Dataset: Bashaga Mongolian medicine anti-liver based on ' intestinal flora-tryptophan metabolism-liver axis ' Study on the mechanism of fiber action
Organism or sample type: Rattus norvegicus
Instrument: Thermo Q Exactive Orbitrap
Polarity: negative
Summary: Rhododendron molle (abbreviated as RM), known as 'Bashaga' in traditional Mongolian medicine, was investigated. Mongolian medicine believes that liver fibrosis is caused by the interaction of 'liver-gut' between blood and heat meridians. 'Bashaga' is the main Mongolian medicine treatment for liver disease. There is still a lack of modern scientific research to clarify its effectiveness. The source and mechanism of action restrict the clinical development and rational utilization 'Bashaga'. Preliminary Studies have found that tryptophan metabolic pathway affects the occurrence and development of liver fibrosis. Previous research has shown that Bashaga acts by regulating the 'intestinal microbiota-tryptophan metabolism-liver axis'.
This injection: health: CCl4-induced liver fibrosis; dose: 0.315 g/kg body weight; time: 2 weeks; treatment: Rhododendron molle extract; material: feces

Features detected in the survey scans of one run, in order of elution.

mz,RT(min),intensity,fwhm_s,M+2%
391.285,0.34,9.9e4,54,-
299.259,0.34,3.3e4,43,-
376.793,0.41,3.9e4,54,-
196.811,0.45,3.0e4,28,-
368.773,0.56,3.2e4,39,-
249.906,0.63,4.0e4,48,-
116.923,0.67,4.4e4,46,-
307.856,0.88,2.2e5,65,-
245.903,0.92,6.1e4,61,-
116.923,0.96,4.3e4,48,-
146.937,1.03,5.5e5,67,-
324.846,1.03,1.1e5,62,-
197.906,1.03,5.4e4,59,-
198.808,1.03,3.9e4,9,-
292.896,1.10,2.9e5,10,-
136.890,1.10,2.1e5,56,-
247.899,1.10,1.6e5,13,-
277.903,1.10,1.5e5,17,-
323.899,1.10,1.1e5,8,-
135.894,1.10,9.9e4,15,-
197.889,1.10,8.0e4,28,-
164.926,1.10,7.8e4,21,-
304.908,1.13,4.6e5,13,43
298.883,1.13,4.3e5,8,32
322.916,1.13,4.2e5,10,-
230.908,1.13,4.0e5,13,-
263.931,1.13,3.1e5,8,-
184.902,1.13,2.8e5,15,-
131.983,1.13,2.6e5,15,-
375.934,1.13,2.4e5,8,-
412.864,1.13,2.3e5,6,-
164.963,1.13,2.3e5,10,-
132.980,1.13,2.2e5,15,-
384.924,1.13,2.1e5,8,-
321.898,1.13,1.9e5,10,-
344.889,1.13,1.7e5,8,-
434.866,1.13,1.6e5,8,-
164.934,1.13,1.6e5,13,-
148.968,1.13,1.6e5,8,-
278.907,1.13,1.3e5,8,-
392.887,1.13,1.3e5,8,-
320.886,1.13,1.0e5,17,-
128.967,1.13,9.9e4,8,-
246.886,1.13,9.1e4,19,-
165.939,1.13,8.5e4,17,-
236.932,1.13,4.4e4,10,-
146.960,1.17,5.9e5,15,-
276.954,1.17,5.7e5,8,-
264.927,1.17,5.2e5,10,-
359.945,1.17,4.8e5,8,-
279.920,1.17,4.3e5,8,64
270.943,1.17,4.2e5,8,-
156.962,1.17,3.8e5,13,-
293.944,1.17,3.4e5,8,-
588.903,1.17,3.3e5,8,-
360.941,1.17,2.5e5,8,-
316.894,1.17,2.4e5,8,-
159.981,1.17,2.3e5,15,-
200.952,1.17,2.2e5,15,-
428.841,1.17,2.1e5,8,-
458.869,1.17,2.0e5,8,-
314.861,1.17,1.8e5,8,-
234.935,1.17,1.7e5,8,-
376.910,1.17,1.7e5,8,-
216.968,1.17,1.4e5,8,-
286.921,1.17,1.4e5,10,-
256.964,1.17,1.4e5,8,-
443.909,1.17,1.3e5,8,-
459.871,1.17,1.1e5,10,-
292.929,1.17,1.1e5,10,-
477.922,1.17,9.9e4,13,-
266.925,1.17,9.5e4,8,-
102.987,1.17,9.4e4,8,-
118.965,1.17,5.0e4,17,-
158.959,1.17,3.4e4,8,-
400.901,1.20,9.0e4,8,-
186.973,1.20,8.0e4,15,-
280.913,1.20,3.9e4,8,-
470.904,1.24,3.6e5,6,-
373.059,1.24,3.4e5,6,-
225.897,1.24,2.7e5,13,-
100.932,1.24,2.4e5,15,-
426.931,1.24,2.3e5,6,-
622.850,1.24,1.0e5,11,-
358.921,1.24,6.4e4,8,-
259.078,1.28,6.4e5,9,-
311.943,1.28,6.4e5,9,-
446.902,1.28,5.7e5,6,-
340.946,1.28,5.3e5,13,-
492.895,1.28,5.2e5,11,-
440.883,1.28,4.8e5,6,-
207.931,1.28,4.2e5,13,-
242.944,1.28,3.9e5,9,-
508.870,1.28,3.6e5,9,-
560.883,1.28,3.5e5,6,-
476.920,1.28,3.3e5,13,-
430.928,1.28,3.3e5,6,-
356.924,1.28,3.1e5,9,-
327.066,1.28,2.8e5,6,-
178.977,1.28,2.1e5,6,-
213.085,1.28,2.1e5,9,-
116.920,1.28,2.1e5,23,-
343.893,1.28,2.0e5,9,-
129.935,1.28,1.9e5,11,-
510.867,1.28,1.6e5,13,-
145.097,1.28,1.6e5,11,-
179.935,1.28,1.2e5,11,-
252.891,1.28,1.2e5,9,-
216.936,1.28,1.1e5,9,-
113.925,1.28,1.0e5,19,-
133.922,1.28,9.7e4,13,-
275.056,1.28,6.4e4,15,-
232.923,1.28,5.9e4,17,-
128.958,1.31,5.5e5,9,-
411.880,1.31,5.4e5,9,-
235.926,1.31,4.6e5,13,-
190.928,1.31,4.2e5,15,-
379.931,1.31,4.2e5,9,-
258.916,1.31,2.0e5,9,-
265.951,1.31,2.0e5,9,-
426.838,1.31,1.2e5,6,-
192.928,1.31,1.1e5,17,-
320.878,1.31,9.3e4,9,-
526.843,1.31,7.0e4,13,-
262.919,1.31,6.5e4,11,-
238.931,1.31,6.3e4,9,-
142.995,1.31,5.1e4,11,-
371.900,1.31,4.2e4,9,-
224.950,1.31,3.7e4,9,-
154.061,1.35,1.4e5,17,-
200.965,1.35,7.5e4,11,-
205.915,1.35,5.4e4,11,-
259.934,1.35,4.9e4,11,-
162.939,1.38,1.4e5,11,-
201.905,1.38,1.1e5,13,-
209.140,1.38,7.7e4,13,-
239.903,1.42,1.7e5,9,-
183.912,1.42,1.6e5,9,-
311.123,1.42,1.1e5,9,-
282.017,1.42,8.6e4,11,-
172.957,1.42,8.3e4,11,-
233.970,1.42,7.2e4,11,-
154.946,1.42,7.0e4,11,-
175.072,1.42,5.8e4,9,-
307.115,1.42,3.0e4,15,-
168.027,1.45,6.4e5,8,-
231.023,1.45,5.8e5,8,-
204.004,1.45,5.8e5,6,-
289.141,1.45,5.2e5,11,-
273.038,1.45,4.9e5,11,-
241.012,1.45,4.5e5,11,-
118.050,1.45,4.5e5,11,-
119.946,1.45,3.1e5,9,-
317.147,1.45,3.0e5,11,-
214.048,1.45,2.7e5,9,-
355.118,1.45,2.2e5,11,-
132.867,1.45,1.9e5,9,-
285.963,1.45,1.5e5,6,-
134.864,1.45,1.2e5,19,-
180.899,1.45,1.1e5,15,-
325.107,1.45,1.1e5,13,-
121.943,1.45,1.1e5,6,-
145.061,1.45,1.0e5,9,-
214.033,1.45,9.7e4,8,-
229.874,1.45,9.2e4,9,-
170.870,1.45,8.6e4,6,-
307.151,1.45,8.0e4,19,-
321.087,1.45,7.7e4,19,-
181.897,1.45,7.7e4,11,-
272.045,1.45,6.5e4,13,-
256.846,1.45,5.5e4,9,-
235.003,1.45,5.0e4,17,-
177.902,1.45,4.5e4,9,-
328.980,1.45,4.2e4,11,-
253.130,1.45,4.1e4,9,-
245.971,1.49,5.2e5,13,-
135.894,1.49,4.2e5,13,-
306.999,1.49,4.1e5,13,-
187.860,1.49,3.6e5,15,-
122.893,1.49,3.5e5,15,-
183.970,1.49,3.2e5,6,-
232.046,1.49,3.0e5,6,-
346.010,1.49,2.9e5,9,-
141.867,1.49,2.7e5,15,-
267.944,1.49,2.6e5,13,-
381.108,1.49,2.5e5,13,-
256.049,1.49,2.3e5,9,-
102.055,1.49,2.1e5,11,-
236.034,1.49,1.8e5,11,-
118.926,1.49,1.7e5,91,-
225.061,1.49,1.6e5,15,-
209.833,1.49,1.6e5,6,-
334.125,1.49,1.6e5,11,-
241.793,1.49,1.6e5,6,-
390.152,1.49,1.5e5,15,-
194.905,1.49,1.4e5,11,-
124.890,1.49,1.3e5,13,-
143.034,1.49,1.2e5,19,-
229.998,1.49,1.2e5,11,-
237.938,1.49,1.1e5,9,-
246.988,1.49,1.1e5,9,-
315.980,1.49,1.1e5,13,-
239.938,1.49,1.0e5,6,-
272.975,1.49,9.3e4,13,-
313.950,1.49,9.2e4,9,-
197.902,1.49,8.9e4,11,-
255.029,1.49,8.8e4,11,-
214.020,1.49,8.7e4,13,-
227.114,1.49,8.4e4,15,-
342.131,1.49,7.9e4,11,-
299.996,1.49,7.8e4,8,-
286.060,1.49,7.7e4,11,-
157.485,1.49,7.7e4,13,-
168.032,1.49,7.4e4,11,-
292.974,1.49,7.3e4,8,-
227.960,1.49,7.0e4,9,-
260.125,1.49,6.6e4,8,-
287.136,1.49,6.6e4,8,-
210.043,1.49,6.4e4,11,-
275.125,1.49,5.6e4,15,-
261.073,1.49,5.3e4,17,-
222.098,1.49,4.9e4,9,-
312.120,1.49,4.6e4,9,-
200.972,1.49,4.6e4,11,-
125.898,1.49,4.2e4,13,-
250.014,1.49,3.7e4,8,-
225.007,1.53,6.4e5,11,-
182.996,1.53,4.2e5,9,-
245.043,1.53,4.2e5,11,-
231.017,1.53,4.2e5,6,-
185.012,1.53,4.0e5,9,-
270.959,1.53,3.2e5,13,-
193.035,1.53,3.0e5,9,-
139.983,1.53,1.9e5,6,-
188.001,1.53,1.8e5,9,-
288.953,1.53,1.6e5,13,-
196.028,1.53,1.5e5,13,-
240.018,1.53,1.5e5,13,-
162.076,1.53,1.4e5,11,-
182.012,1.53,1.4e5,11,-
168.980,1.53,1.3e5,11,-
446.178,1.53,1.3e5,11,-
469.051,1.53,1.2e5,13,-
245.034,1.53,1.2e5,9,-
274.013,1.53,1.2e5,11,-
272.008,1.53,1.1e5,11,-
123.901,1.53,1.1e5,15,-
215.022,1.53,1.1e5,9,-
201.980,1.53,1.0e5,13,-
242.051,1.53,1.0e5,13,-
259.013,1.53,1.0e5,11,-
297.970,1.53,8.9e4,13,-
379.020,1.53,8.9e4,9,-
167.996,1.53,8.1e4,11,-
122.975,1.53,7.8e4,9,-
157.061,1.53,7.7e4,11,-
258.978,1.53,6.9e4,11,-
240.054,1.53,6.6e4,13,-
263.984,1.53,5.4e4,9,-
280.104,1.53,5.3e4,11,-
296.925,1.53,5.0e4,9,-
192.087,1.53,4.8e4,13,-
273.029,1.53,4.8e4,13,-
155.045,1.53,4.4e4,22,-
199.072,1.53,4.3e4,19,-
291.120,1.53,3.8e4,17,-
315.014,1.56,6.0e5,9,-
170.996,1.56,4.8e5,7,-
199.027,1.56,3.4e5,9,-
113.023,1.56,2.7e5,15,-
258.056,1.56,2.5e5,11,-
210.007,1.56,2.3e5,9,-
178.071,1.56,2.3e5,11,-
195.007,1.56,2.2e5,9,-
248.971,1.56,2.1e5,11,-
180.033,1.56,2.0e5,9,-
221.077,1.56,1.7e5,9,-
324.093,1.56,1.5e5,9,-
211.001,1.56,1.3e5,9,-
253.013,1.56,1.1e5,17,-
267.029,1.56,1.1e5,9,-
262.961,1.56,1.1e5,13,-
210.991,1.56,1.1e5,11,-
277.973,1.56,9.6e4,15,-
375.061,1.56,9.5e4,9,-
223.002,1.56,9.5e4,11,-
152.995,1.56,9.2e4,11,-
303.952,1.56,9.1e4,11,-
264.961,1.56,9.0e4,9,-
231.967,1.56,8.2e4,13,-
285.029,1.56,7.5e4,17,-
276.029,1.56,7.4e4,13,-
164.038,1.56,7.0e4,9,-
394.020,1.56,6.9e4,11,-
187.018,1.56,6.8e4,9,-
400.147,1.56,6.6e4,17,-
250.093,1.56,6.5e4,19,-
355.088,1.56,5.7e4,17,-
316.893,1.56,5.7e4,13,-
316.071,1.56,5.6e4,9,-
234.007,1.56,5.3e4,24,-
175.024,1.56,5.0e4,19,-
426.125,1.56,4.2e4,13,-
439.077,1.56,4.0e4,13,-
149.044,1.60,3.9e5,15,-
247.962,1.60,3.4e5,13,-
309.887,1.60,3.1e5,9,-
311.884,1.60,2.9e5,9,-
237.933,1.60,2.8e5,11,-
195.050,1.60,2.6e5,15,-
131.034,1.60,2.3e5,15,-
173.092,1.60,1.5e5,19,-
171.946,1.60,1.3e5,13,-
201.920,1.60,1.3e5,15,-
204.087,1.60,1.2e5,26,-
293.968,1.60,1.0e5,9,-
221.023,1.60,8.8e4,19,-
268.086,1.60,8.2e4,9,-
321.130,1.60,7.1e4,19,-
323.978,1.60,6.9e4,11,-
194.012,1.60,6.8e4,15,-
286.953,1.60,6.6e4,11,-
212.023,1.60,6.2e4,15,-
237.061,1.60,5.6e4,17,-
187.072,1.60,5.3e4,22,-
116.931,1.60,4.6e4,15,-
178.883,1.60,4.3e4,13,-
206.996,1.60,4.3e4,21,-
294.040,1.60,3.7e4,17,-
233.077,1.60,3.4e4,17,-
377.085,1.63,6.0e5,11,32
222.829,1.63,4.9e5,13,-
224.826,1.63,4.7e5,13,-
179.001,1.63,2.1e5,11,-
237.018,1.63,2.1e5,17,-
380.924,1.63,1.9e5,11,-
382.921,1.63,1.9e5,11,-
178.833,1.63,1.5e5,13,-
264.953,1.63,8.7e4,15,-
407.096,1.63,7.8e4,11,-
126.904,1.63,6.6e4,15,-
336.168,1.63,6.3e4,9,-
179.996,1.63,5.1e4,9,-
152.001,1.63,4.2e4,15,-
257.033,1.63,4.2e4,13,-
130.050,1.63,4.0e4,36,-
136.862,1.63,3.7e4,15,-
209.012,1.67,5.3e5,13,-
387.114,1.67,5.3e5,13,-
119.034,1.67,5.1e5,17,-
188.997,1.67,4.7e5,9,-
220.082,1.67,3.7e5,11,-
101.023,1.67,2.9e5,19,-
344.947,1.67,2.1e5,11,-
221.066,1.67,1.7e5,13,-
173.056,1.67,1.7e5,9,-
459.045,1.67,1.6e5,11,-
484.016,1.67,1.5e5,11,-
284.947,1.67,1.5e5,6,-
346.944,1.67,1.4e5,11,-
259.986,1.67,1.3e5,9,-
159.076,1.67,1.2e5,11,-
205.028,1.67,1.2e5,11,-
362.990,1.67,1.0e5,9,-
300.039,1.67,9.5e4,15,-
431.104,1.67,9.1e4,6,-
441.034,1.67,8.9e4,11,-
142.050,1.67,7.8e4,13,-
263.077,1.67,7.5e4,11,-
308.971,1.67,7.4e4,13,-
176.997,1.67,7.3e4,9,-
222.007,1.67,6.8e4,13,-
250.998,1.67,6.7e4,15,-
372.141,1.67,5.7e4,9,-
178.976,1.67,5.1e4,13,-
100.039,1.67,5.1e4,11,-
176.092,1.67,4.8e4,17,-
146.081,1.67,4.1e4,9,-
116.931,1.67,3.8e4,26,-
241.002,1.71,4.1e5,11,-
266.088,1.71,3.2e5,15,-
152.985,1.71,2.0e5,13,-
169.017,1.71,1.9e5,17,-
284.044,1.71,1.4e5,15,-
222.991,1.71,1.1e5,13,-
177.040,1.71,1.1e5,11,-
281.088,1.71,1.1e5,13,-
160.060,1.71,1.1e5,17,-
319.000,1.71,1.0e5,11,-
255.018,1.71,9.9e4,17,-
320.008,1.71,8.4e4,15,-
202.071,1.71,7.7e4,15,-
357.104,1.71,7.2e4,17,-
110.974,1.71,6.5e4,9,-
251.077,1.71,6.2e4,17,-
496.099,1.71,5.8e4,11,-
486.031,1.71,5.7e4,11,-
327.094,1.71,5.0e4,11,-
260.089,1.71,4.9e4,17,-
195.033,1.71,4.8e4,15,-
